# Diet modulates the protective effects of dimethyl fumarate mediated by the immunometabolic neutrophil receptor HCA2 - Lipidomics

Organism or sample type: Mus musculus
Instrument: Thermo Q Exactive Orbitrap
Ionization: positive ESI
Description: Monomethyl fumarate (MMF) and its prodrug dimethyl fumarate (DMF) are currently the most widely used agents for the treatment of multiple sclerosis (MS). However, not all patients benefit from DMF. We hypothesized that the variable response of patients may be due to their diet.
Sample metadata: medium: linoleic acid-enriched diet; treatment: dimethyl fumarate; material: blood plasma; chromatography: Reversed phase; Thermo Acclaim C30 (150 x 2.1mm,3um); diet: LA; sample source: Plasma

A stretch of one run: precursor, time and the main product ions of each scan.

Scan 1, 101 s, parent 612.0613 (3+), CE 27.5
ions = [(189.6355, 55), (193.3977, 56), (338.1354, 79), (402.6660, 71), (886.6386, 100), (1095.8000, 76), (1384.5312, 98), (1467.4293, 95), (1532.9272, 92)]

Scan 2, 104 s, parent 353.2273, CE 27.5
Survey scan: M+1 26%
ions = [(91.9519, 1), (265.0481, 1), (309.0409, 1), (353.2309, 100)]

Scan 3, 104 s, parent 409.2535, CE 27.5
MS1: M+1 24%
ions = [(91.9494, 2), (91.9546, 1), (145.9774, 1), (409.2574, 100)]

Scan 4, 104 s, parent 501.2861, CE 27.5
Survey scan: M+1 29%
ions = [(67.0386, 6), (71.9001, 7), (91.9500, 14), (122.0719, 9), (124.0883, 7), (167.0937, 10), (174.0355, 6), (219.1750, 72), (265.1131, 16), (283.1229, 49), (399.1369, 7), (501.2918, 100)]

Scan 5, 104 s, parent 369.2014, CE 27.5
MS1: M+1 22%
ions = [(52.0234, 30), (67.0549, 34), (71.0853, 32), (85.0287, 98), (91.9490, 77), (91.9546, 71), (113.0967, 36), (218.1086, 42), (221.2497, 35), (277.2160, 100), (287.0568, 44)]

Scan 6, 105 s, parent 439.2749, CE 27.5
ions = [(91.9520, 11), (104.1076, 24), (184.0744, 38), (209.7882, 8), (219.1752, 100), (221.1119, 83), (342.2498, 8), (365.6783, 10), (439.2744, 12)]

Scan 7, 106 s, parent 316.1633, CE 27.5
ions = [(62.0699, 2), (74.9619, 3), (91.9472, 5), (91.9528, 9), (138.0961, 2), (139.1266, 2), (158.0610, 8), (183.0467, 8), (241.0804, 3), (241.1342, 84), (258.0787, 4), (284.1402, 91), (316.1660, 100)]

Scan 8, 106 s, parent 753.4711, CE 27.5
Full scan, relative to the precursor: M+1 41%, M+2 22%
ions = [(54.9570, 8), (56.0468, 6), (57.9866, 8), (82.0029, 7), (89.0601, 32), (91.9493, 23), (121.1236, 9), (632.5592, 11), (753.4796, 100)]

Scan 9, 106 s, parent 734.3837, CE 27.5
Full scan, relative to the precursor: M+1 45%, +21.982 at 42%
ions = [(89.0603, 34), (91.9485, 26), (91.9544, 19), (135.0810, 68), (173.0972, 17), (191.1074, 100), (209.1175, 81), (388.4433, 13), (392.9212, 14), (516.0052, 13)]

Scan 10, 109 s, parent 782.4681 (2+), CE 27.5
ions = [(131.6750, 17), (133.0860, 100), (177.1128, 39), (183.4165, 21), (314.9235, 21), (327.4106, 23), (385.1078, 28), (531.3014, 27), (532.4890, 25)]

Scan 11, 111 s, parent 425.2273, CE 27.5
ions = [(91.9535, 79), (121.8599, 65), (425.2315, 100)]

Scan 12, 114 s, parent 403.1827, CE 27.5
ions = [(89.0479, 5), (91.9528, 10), (92.0963, 6), (146.9821, 49), (257.2117, 29), (300.8396, 6), (403.1875, 100)]
